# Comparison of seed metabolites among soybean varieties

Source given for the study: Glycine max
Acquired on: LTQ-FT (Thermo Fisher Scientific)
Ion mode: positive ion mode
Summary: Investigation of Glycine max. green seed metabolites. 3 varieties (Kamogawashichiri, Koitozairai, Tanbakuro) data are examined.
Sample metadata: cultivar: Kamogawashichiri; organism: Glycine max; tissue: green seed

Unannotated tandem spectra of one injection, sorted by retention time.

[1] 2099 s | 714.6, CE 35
534.4 16
573.5 7
696.4 100

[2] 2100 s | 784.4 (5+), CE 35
764.8 15
919.1 6
938.1 6
943.6 9
944.4 18
949.1 6
951.7 8
952.6 12
955.7 66
956.4 100

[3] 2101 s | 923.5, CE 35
365.4 7
405.4 25
423.4 100
549.3 7
567.0 41
581.4 69
585.0 5
599.4 18
725.1 57
743.1 14

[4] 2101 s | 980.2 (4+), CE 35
929.7 24
934.2 80
934.9 37
956.0 50
1206.8 58
1216.0 100
1216.8 61
1269.1 24
1274.1 78
1274.8 47

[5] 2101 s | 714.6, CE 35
534.4 17
573.5 7
696.4 100

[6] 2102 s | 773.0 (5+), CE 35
753.7 12
904.9 7
905.9 5
923.9 6
929.5 10
930.1 27
937.5 8
938.5 8
941.4 61
942.1 100

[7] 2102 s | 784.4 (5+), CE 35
765.1 8
919.2 5
938.1 5
944.1 21
952.0 6
956.2 100

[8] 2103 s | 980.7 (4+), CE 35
934.0 74
934.9 63
956.1 35
956.9 34
1154.0 33
1161.0 26
1216.1 100
1216.8 47
1268.7 28
1275.0 33

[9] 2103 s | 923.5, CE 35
365.5 7
405.4 24
423.4 100
549.2 10
567.0 51
581.3 58
582.4 6
599.3 15
725.2 57
743.2 14

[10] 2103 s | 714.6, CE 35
534.4 17
573.4 7
696.3 100

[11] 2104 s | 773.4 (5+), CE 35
753.8 7
905.0 4
929.8 16
930.6 5
934.5 5
937.9 6
941.9 100

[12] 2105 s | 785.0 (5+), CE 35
765.1 9
918.9 7
938.3 6
943.8 17
944.5 19
949.0 4
951.4 5
952.3 8
955.9 100
956.7 70

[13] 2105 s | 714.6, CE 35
534.5 16
573.5 6
696.4 100

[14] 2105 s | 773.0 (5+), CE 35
753.7 14
923.7 5
929.5 21
930.2 12
930.9 5
935.1 6
941.6 100
942.5 57

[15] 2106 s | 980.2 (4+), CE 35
929.6 31
934.2 77
956.0 47
1154.1 35
1207.3 29
1215.8 61
1216.6 100
1224.7 23
1274.2 86
1275.2 25

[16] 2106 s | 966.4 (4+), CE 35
919.8 67
920.4 31
941.9 42
950.9 39
1154.1 32
1206.4 40
1215.8 79
1216.6 100
1255.0 46
1255.9 39

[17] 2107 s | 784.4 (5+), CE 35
764.8 8
765.8 5
937.8 5
943.6 8
944.2 20
949.2 5
952.1 5
952.8 5
955.6 34
956.3 100

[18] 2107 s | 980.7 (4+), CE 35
929.9 33
934.2 57
935.0 30
955.8 30
957.7 25
1206.3 26
1207.1 26
1215.9 100
1216.8 51
1274.4 53

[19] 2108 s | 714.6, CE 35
534.4 18
573.4 7
696.4 100

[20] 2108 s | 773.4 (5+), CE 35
753.7 8
905.6 4
929.7 19
930.6 6
937.1 5
938.2 7
941.2 13
941.9 100

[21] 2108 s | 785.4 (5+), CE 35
765.1 8
938.1 4
943.9 17
944.8 7
952.1 5
955.4 9
956.2 100

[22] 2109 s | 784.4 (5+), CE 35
765.3 7
944.2 23
949.0 4
951.6 5
952.7 8
955.5 17
956.2 100

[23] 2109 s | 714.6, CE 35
534.4 16
573.5 8
696.4 100

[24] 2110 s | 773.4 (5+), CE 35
754.0 4
904.7 4
924.2 5
929.6 21
930.5 5
937.2 4
938.3 5
941.8 100

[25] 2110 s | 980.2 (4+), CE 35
934.1 59
934.9 24
955.7 27
957.5 23
1206.8 34
1212.3 22
1215.6 28
1216.5 100
1268.6 22
1274.3 47

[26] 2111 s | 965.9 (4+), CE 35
904.8 22
920.0 100
941.6 43
950.8 50
1206.5 25
1215.6 62
1216.5 67
1254.7 40
1255.6 45
1256.6 34

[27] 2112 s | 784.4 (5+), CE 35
764.8 7
765.5 7
919.2 8
943.6 7
944.3 25
951.5 6
952.4 10
955.8 100
956.5 62
957.4 5

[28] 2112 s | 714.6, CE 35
534.4 16
573.4 7
696.3 100

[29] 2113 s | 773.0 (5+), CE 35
753.5 7
923.4 4
929.4 8
930.0 22
934.9 5
937.9 5
938.8 6
941.3 35
942.1 100

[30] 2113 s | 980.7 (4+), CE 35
929.7 43
934.0 100
934.9 44
950.8 57
955.7 56
956.5 54
1215.7 51
1216.6 90
1273.9 72
1274.9 55

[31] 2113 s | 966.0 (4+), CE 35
919.8 80
920.5 37
941.9 44
950.6 31
1206.4 27
1207.2 28
1216.0 100
1217.0 54
1254.7 24
1255.4 39

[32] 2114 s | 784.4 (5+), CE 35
764.8 13
938.9 7
943.7 25
944.4 17
948.9 8
951.3 6
952.1 7
955.6 66
956.2 100
957.1 11

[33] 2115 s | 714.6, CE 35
534.4 14
573.5 7
696.4 100

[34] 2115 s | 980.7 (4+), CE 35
934.5 38
956.1 37
1154.0 19
1182.9 17
1206.3 18
1207.4 19
1215.9 100
1216.7 33
1273.9 43
1274.8 25

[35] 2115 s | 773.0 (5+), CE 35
753.5 5
929.8 18
930.7 5
937.9 4
941.9 100

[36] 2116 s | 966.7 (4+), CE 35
919.7 72
920.6 54
941.4 70
951.1 42
1153.9 34
1206.2 28
1207.2 50
1215.7 44
1216.5 100
1255.1 67

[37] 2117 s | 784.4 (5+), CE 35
764.9 7
938.1 4
943.6 5
944.3 13
952.5 9
956.2 100

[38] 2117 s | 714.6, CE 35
534.4 17
573.5 8
696.4 100

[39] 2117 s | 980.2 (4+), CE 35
934.0 44
934.8 31
955.9 52
1202.0 30
1206.6 27
1216.0 100
1216.7 63
1268.8 26
1274.0 65
1274.8 31

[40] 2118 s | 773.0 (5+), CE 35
753.6 9
905.0 5
929.6 20
930.4 6
934.6 4
937.3 4
941.3 21
942.0 100

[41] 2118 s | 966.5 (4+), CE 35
919.9 87
937.9 29
941.4 41
1154.9 29
1193.6 35
1206.5 34
1207.3 31
1216.1 100
1217.1 43
1255.7 71

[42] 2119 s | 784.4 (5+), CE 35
765.1 10
919.3 5
943.5 5
944.2 19
951.5 6
952.2 4
952.8 6
956.1 100
957.0 11

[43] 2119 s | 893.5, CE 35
405.4 19
423.3 94
441.3 8
567.2 49
581.4 73
585.0 17
599.3 15
725.2 100
742.4 8
743.1 34

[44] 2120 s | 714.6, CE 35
534.4 15
573.5 7
696.4 100

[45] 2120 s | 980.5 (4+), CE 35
934.1 74
951.7 33
956.2 62
1154.9 27
1206.6 37
1207.5 30
1215.9 86
1216.8 100
1274.1 68
1274.9 28

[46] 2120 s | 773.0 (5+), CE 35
753.9 5
905.7 4
924.5 4
929.7 21
930.5 7
934.7 4
937.6 6
941.3 26
942.0 100

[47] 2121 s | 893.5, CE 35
405.4 20
423.4 96
441.2 6
566.9 54
581.4 92
585.1 12
599.4 13
725.1 100
742.5 8
743.1 33

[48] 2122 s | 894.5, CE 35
405.4 13
423.3 66
424.4 11
567.1 44
581.4 58
582.4 11
585.1 16
725.1 100
726.2 18
742.9 51

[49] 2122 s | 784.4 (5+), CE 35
764.9 6
944.0 19
944.8 5
949.0 5
952.4 5
956.1 100

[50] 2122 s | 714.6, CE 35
534.5 15
573.5 7
696.4 100

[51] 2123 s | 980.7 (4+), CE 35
929.6 22
934.6 41
949.3 20
956.1 38
1154.2 20
1207.2 24
1216.0 100
1216.9 54
1274.0 63
1274.7 28

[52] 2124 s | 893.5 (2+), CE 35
405.5 14
423.3 92
441.5 10
567.0 53
581.4 81
584.9 12
599.5 10
725.1 100
743.1 36
760.8 9

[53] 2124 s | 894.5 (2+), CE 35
423.3 67
424.5 15
567.0 49
581.4 51
582.4 14
584.9 16
599.3 10
725.1 100
726.2 19
743.0 45

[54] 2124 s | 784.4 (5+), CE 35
764.9 11
919.3 4
943.8 13
944.5 7
952.1 6
955.4 7
956.1 100

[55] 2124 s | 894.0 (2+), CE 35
405.4 17
423.3 72
566.5 8
567.1 44
581.4 66
584.9 10
599.4 10
725.2 100
743.0 46
760.9 13

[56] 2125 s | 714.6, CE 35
534.4 17
573.5 8
696.4 100

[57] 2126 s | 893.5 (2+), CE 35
405.5 22
423.4 100
567.0 57
581.4 83
585.1 12
599.3 15
724.7 22
725.3 86
743.0 43
760.9 9

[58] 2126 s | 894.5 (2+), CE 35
405.5 12
423.4 74
424.5 13
567.0 58
581.3 53
582.4 11
585.4 11
725.2 100
726.2 16
742.9 50

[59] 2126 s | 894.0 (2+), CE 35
405.4 17
423.4 71
441.3 8
566.9 59
581.4 70
584.9 16
599.3 13
725.2 100
742.9 40
760.9 9

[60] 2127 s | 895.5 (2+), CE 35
423.3 67
567.1 52
568.1 26
581.4 47
582.4 27
585.0 28
725.1 100
726.2 63
743.0 83
744.0 29

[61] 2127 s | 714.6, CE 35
534.4 16
573.5 7
696.4 100

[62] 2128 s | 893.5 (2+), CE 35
405.5 17
423.3 100
441.3 7
549.3 8
567.0 47
581.4 84
585.2 9
599.3 14
725.1 83
743.0 37

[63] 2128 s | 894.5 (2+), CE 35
405.4 12
423.4 74
567.1 57
581.4 62
582.4 15
585.0 15
725.2 100
726.2 21
742.3 12
743.1 50

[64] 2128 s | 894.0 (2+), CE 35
405.4 20
423.4 77
441.2 9
566.4 12
567.1 49
581.4 72
584.9 20
725.1 100
726.2 8
743.0 46

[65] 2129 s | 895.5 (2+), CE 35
423.4 70
424.4 39
567.1 50
568.1 36
581.3 48
582.3 36
725.1 100
726.1 95
743.0 53
744.0 51

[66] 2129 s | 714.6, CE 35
534.4 16
573.5 7
696.4 100

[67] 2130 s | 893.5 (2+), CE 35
405.3 17
423.4 100
441.5 10
567.0 64
581.4 85
584.3 4
585.1 12
599.4 12
725.2 92
742.9 37

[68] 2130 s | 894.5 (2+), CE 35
423.3 67
424.4 12
567.0 50
581.4 54
582.5 13
585.0 14
725.1 100
726.3 16
742.4 13
743.1 43

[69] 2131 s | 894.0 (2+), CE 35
405.4 13
423.4 83
567.0 59
581.4 73
582.4 9
584.9 14
599.4 11
725.1 100
726.2 11
743.0 43

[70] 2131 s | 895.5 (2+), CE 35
423.4 81
424.4 42
567.1 71
568.1 37
581.3 55
582.4 45
725.1 100
726.1 87
743.0 79
744.0 42

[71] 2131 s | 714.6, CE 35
534.4 16
573.5 7
696.4 100

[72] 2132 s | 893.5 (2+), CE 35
405.4 20
423.3 100
441.2 6
549.1 9
566.9 53
581.4 98
584.9 16
599.4 12
725.1 97
743.0 35

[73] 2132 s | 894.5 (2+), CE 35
405.5 13
423.3 73
424.4 10
567.1 51
581.3 53
582.4 12
725.1 100
726.2 19
743.0 46
761.1 11

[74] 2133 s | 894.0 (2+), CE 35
405.3 16
423.3 74
567.0 55
581.4 67
582.4 7
584.8 13
599.3 10
725.1 100
743.1 43
761.0 9

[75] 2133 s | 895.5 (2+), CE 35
423.3 77
424.4 55
567.1 63
568.1 43
581.4 55
582.4 49
725.1 100
726.1 92
743.1 61
744.0 47

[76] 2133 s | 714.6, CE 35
534.5 16
573.5 8
696.4 100

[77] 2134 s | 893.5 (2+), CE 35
405.4 20
423.4 92
441.2 10
567.0 54
581.4 86
585.1 15
599.4 14
725.1 100
742.5 10
743.2 29

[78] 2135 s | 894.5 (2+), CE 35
405.4 13
423.3 69
424.3 15
567.0 62
581.4 57
582.3 15
725.1 100
726.2 24
743.0 52
760.9 13

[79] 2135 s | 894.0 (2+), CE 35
405.5 16
423.4 69
567.0 58
581.4 70
582.4 7
584.9 19
599.4 10
725.1 100
743.0 42
760.9 8

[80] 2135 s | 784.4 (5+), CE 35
764.9 10
765.6 5
938.6 5
943.8 18
944.7 13
948.7 6
951.9 13
953.0 7
955.8 100
956.6 72

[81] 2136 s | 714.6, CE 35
534.4 18
573.5 8
696.4 100

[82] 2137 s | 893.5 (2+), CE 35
405.5 21
423.4 99
441.3 11
549.2 8
567.0 59
581.4 100
585.0 11
599.4 16
725.2 97
743.1 36

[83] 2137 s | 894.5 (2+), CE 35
423.4 73
424.4 9
567.0 51
581.3 49
582.5 13
585.1 17
599.2 10
725.2 100
726.1 17
742.9 47

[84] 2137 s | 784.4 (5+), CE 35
764.8 7
944.0 17
944.9 9
951.4 4
952.4 8
956.1 100

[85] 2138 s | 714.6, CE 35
534.6 16
573.5 8
696.4 100

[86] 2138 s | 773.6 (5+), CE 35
753.5 4
904.9 4
930.1 21
937.6 5
941.2 9
942.0 100

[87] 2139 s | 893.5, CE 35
405.4 23
423.4 100
549.2 12
566.9 50
581.4 95
585.0 15
599.3 12
725.3 77
743.1 38
760.8 11

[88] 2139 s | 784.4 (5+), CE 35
764.9 5
938.1 5
943.5 9
944.3 19
948.7 5
952.5 7
955.4 9
956.1 100

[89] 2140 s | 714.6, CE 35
534.5 14
573.5 8
696.4 100

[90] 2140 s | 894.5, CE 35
423.4 66
424.3 11
567.0 52
581.4 58
582.5 11
585.1 14
725.2 100
726.3 16
742.5 11
743.1 44

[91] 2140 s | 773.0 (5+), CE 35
753.9 5
904.8 6
929.8 21
938.1 7
941.8 100

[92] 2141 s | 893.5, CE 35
405.5 13
423.4 86
567.0 55
581.3 77
584.9 14
599.3 11
725.1 100
742.5 9
743.2 28
760.9 7

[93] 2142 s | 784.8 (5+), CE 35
764.9 12
919.2 4
943.5 6
944.1 18
944.9 5
952.1 6
952.7 8
955.5 32
956.3 100

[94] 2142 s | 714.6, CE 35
534.5 14
573.5 8
696.4 100

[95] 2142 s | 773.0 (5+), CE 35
753.7 7
905.0 6
923.9 6
930.0 29
934.7 5
937.2 5
938.1 6
938.9 4
941.4 43
942.1 100

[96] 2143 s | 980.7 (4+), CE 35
934.2 96
955.6 39
956.4 41
1201.3 34
1206.8 45
1215.9 90
1216.7 91
1217.6 35
1274.3 100
1275.3 36

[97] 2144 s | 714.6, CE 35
534.5 15
573.5 9
696.4 100

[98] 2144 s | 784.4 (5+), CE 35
765.0 5
919.4 4
944.2 20
952.5 6
956.2 100

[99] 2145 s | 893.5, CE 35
365.4 8
405.4 18
423.4 85
567.0 63
581.4 64
585.2 13
599.4 8
725.2 100
742.3 7
743.1 30

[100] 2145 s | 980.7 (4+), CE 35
929.6 48
934.2 100
951.4 42
955.8 48
956.6 57
1206.5 55
1216.0 98
1216.8 90
1274.0 96
1274.9 73

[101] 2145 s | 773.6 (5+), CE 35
753.7 10
904.9 6
924.0 5
929.8 17
930.5 7
934.6 5
938.3 7
941.4 19
942.0 100

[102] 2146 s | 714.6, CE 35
534.4 16
573.5 9
696.4 100

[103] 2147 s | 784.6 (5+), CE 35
765.1 11
919.3 5
938.2 4
943.7 10
944.3 15
951.8 8
952.8 6
955.6 31
956.4 100

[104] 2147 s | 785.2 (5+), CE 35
765.0 11
943.9 15
944.8 8
952.0 6
955.4 12
956.4 100

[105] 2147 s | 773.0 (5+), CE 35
753.7 9
923.8 5
929.8 23
934.7 6
937.3 5
938.5 6
941.0 4
941.9 100

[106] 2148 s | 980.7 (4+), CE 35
934.0 85
934.9 36
944.1 32
948.8 25
951.1 32
956.1 46
1206.8 58
1215.9 100
1216.8 84
1274.3 70

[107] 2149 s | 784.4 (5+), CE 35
764.9 6
944.1 20
944.8 7
949.0 6
951.6 9
952.6 7
955.5 20
956.1 100
957.0 20

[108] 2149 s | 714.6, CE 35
534.4 17
573.4 8
696.4 100

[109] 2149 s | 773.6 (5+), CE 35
929.8 14
938.2 5
941.8 100

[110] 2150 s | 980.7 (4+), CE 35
929.9 28
934.2 95
951.4 36
956.0 59
1153.8 33
1206.7 39
1215.8 67
1216.6 100
1273.7 33
1274.6 59

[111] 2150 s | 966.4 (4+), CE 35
912.4 43
920.1 82
941.0 29
942.0 46
951.0 84
1154.0 34
1154.8 36
1215.9 47
1216.8 64
1255.1 100

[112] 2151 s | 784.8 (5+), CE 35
765.1 9
919.3 6
943.9 9
944.5 11
951.5 4
952.3 4
955.5 8
956.3 100

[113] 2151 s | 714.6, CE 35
534.4 18
573.4 10
696.4 100

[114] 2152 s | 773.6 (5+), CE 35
753.9 7
905.1 7
929.2 4
929.8 18
930.6 6
934.4 5
938.4 4
941.2 14
941.9 100

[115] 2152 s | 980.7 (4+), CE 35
929.6 21
934.3 88
948.7 22
955.9 45
1154.4 29
1206.6 36
1207.5 26
1216.0 100
1217.0 40
1273.9 54

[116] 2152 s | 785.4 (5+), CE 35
765.2 8
943.9 12
944.6 11
949.1 4
951.6 4
952.5 5
955.5 8
956.3 100

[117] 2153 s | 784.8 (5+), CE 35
765.0 10
944.3 26
951.8 5
952.8 7
955.6 13
956.3 100

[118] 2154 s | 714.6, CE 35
534.4 16
573.5 8
696.4 100
